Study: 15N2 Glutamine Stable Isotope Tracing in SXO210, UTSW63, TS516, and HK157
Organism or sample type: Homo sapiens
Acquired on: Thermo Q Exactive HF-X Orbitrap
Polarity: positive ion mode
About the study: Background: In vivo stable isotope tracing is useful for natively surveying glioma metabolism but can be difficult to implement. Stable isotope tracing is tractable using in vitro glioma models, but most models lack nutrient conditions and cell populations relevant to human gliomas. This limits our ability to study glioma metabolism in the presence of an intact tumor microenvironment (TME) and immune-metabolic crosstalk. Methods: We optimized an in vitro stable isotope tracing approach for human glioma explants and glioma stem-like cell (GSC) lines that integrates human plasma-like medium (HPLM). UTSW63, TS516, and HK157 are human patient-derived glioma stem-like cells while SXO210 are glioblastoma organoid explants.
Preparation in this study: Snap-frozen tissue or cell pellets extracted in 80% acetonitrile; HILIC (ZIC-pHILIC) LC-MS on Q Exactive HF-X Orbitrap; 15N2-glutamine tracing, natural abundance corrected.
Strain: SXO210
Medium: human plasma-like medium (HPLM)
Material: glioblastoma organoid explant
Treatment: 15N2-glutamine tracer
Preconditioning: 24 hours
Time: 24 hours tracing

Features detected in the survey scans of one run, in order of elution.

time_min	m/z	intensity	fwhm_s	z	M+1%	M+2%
7.91	96.044	1.6e5	33	-	-	-
7.91	733.993	1.5e5	13	-	-	-
7.91	228.069	1.2e5	8	-	-	-
7.91	257.149	1.1e5	17	-	-	-
7.91	225.042	7.4e4	19	-	-	-
7.93	464.141	2.2e5	41	-	-	-
7.93	199.107	1.7e5	19	-	-	-
7.93	128.070	1.6e5	14	-	-	-
7.95	105.799	3.1e5	10	-	-	-
7.95	312.986	2.5e5	5	-	-	-
7.95	190.049	2.3e5	8	-	-	-
7.95	187.126	2.2e5	42	-	-	-
7.95	315.078	1.0e5	11	-	-	-
7.97	225.280	4.7e5	9	-	-	-
7.97	85.041	4.0e5	10	-	-	-
7.97	167.033	3.3e5	6	-	-	-
7.97	102.055	3.2e5	6	-	-	-
7.97	106.375	3.2e5	10	-	-	-
7.97	417.955	2.7e5	5	-	-	-
7.97	70.066	2.7e5	11	-	-	-
7.97	80.049	2.7e5	17	-	-	-
7.97	148.073	2.0e5	5	-	-	-
7.97	129.065	1.9e5	9	-	-	-
7.97	346.330	1.9e5	6	-	-	-
7.97	297.081	1.4e5	18	-	-	-
7.97	104.016	1.3e5	14	-	-	-
7.97	106.387	1.2e5	11	-	-	-
7.97	718.019	1.2e5	11	-	-	-
7.97	177.087	9.1e4	15	-	-	-
7.97	77.831	8.1e4	31	-	-	-
7.97	77.819	7.8e4	11	-	-	-
7.97	82.065	6.1e4	11	-	-	-
7.99	325.051	5.0e5	8	-	-	-
7.99	112.895	4.7e5	8	-	-	-
7.99	334.911	3.9e5	5	-	-	-
7.99	148.079	3.1e5	8	-	-	-
7.99	314.981	2.0e5	6	-	-	-
7.99	317.172	2.0e5	7	-	-	-
7.99	226.179	1.9e5	9	-	-	-
7.99	171.076	1.7e5	7	-	-	-
